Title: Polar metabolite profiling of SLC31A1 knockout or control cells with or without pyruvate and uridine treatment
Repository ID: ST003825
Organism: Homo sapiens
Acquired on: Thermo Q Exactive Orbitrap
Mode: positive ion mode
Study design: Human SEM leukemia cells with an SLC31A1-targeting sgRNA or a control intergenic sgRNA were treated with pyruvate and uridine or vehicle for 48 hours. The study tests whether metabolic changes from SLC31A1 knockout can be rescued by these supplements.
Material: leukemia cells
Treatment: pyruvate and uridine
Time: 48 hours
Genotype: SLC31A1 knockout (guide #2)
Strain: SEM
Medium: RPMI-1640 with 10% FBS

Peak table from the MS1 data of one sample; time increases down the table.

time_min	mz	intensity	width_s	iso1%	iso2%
6.74	148.097	1.3e5	28	-	-
6.74	130.086	1.2e5	33	-	-
6.74	912.004	6.3e4	13	-	-
6.74	546.006	5.9e4	10	-	-
6.74	115.123	4.3e4	27	-	-
6.74	460.976	3.9e4	28	-	-
6.74	145.065	3.6e4	7	-	-
6.74	933.975	3.4e4	7	-	-
6.77	836.905	2.8e5	18	32	22
6.77	206.077	2.2e5	43	-	-
6.77	246.113	8.6e4	13	-	-
6.77	120.031	7.3e4	10	-	-
6.77	120.073	4.5e4	13	-	-
6.79	247.109	3.7e5	13	12	-
6.79	85.028	1.5e5	52	-	-
6.79	224.039	1.2e5	19	-	-
6.79	167.048	9.0e4	42	-	-
6.79	349.140	8.5e4	15	-	-
6.79	397.143	8.5e4	18	-	-
6.79	157.133	8.2e4	27	-	-
6.79	255.097	4.4e4	10	-	-
6.81	287.087	3.7e5	28	17	-
6.81	129.102	3.2e5	95	-	-
6.81	513.084	9.7e4	43	-	-
6.81	317.096	8.2e4	25	-	-
6.81	257.113	6.3e4	24	-	-
6.81	384.119	6.0e4	9	-	-
6.81	168.069	4.5e4	13	-	-
6.84	124.063	3.5e5	28	-	-
6.84	454.054	9.4e4	25	-	-
6.84	258.108	7.9e4	25	-	-
6.84	653.100	7.5e4	22	-	-
6.84	310.112	6.7e4	19	-	-
6.84	140.002	4.0e4	27	-	-
6.84	307.113	3.5e4	21	-	-
6.86	436.141	1.5e5	22	-	-
6.86	317.085	1.4e5	30	-	-
6.86	120.069	1.3e5	25	-	-
6.86	121.063	1.0e5	21	-	-
6.86	205.082	1.0e5	30	-	-
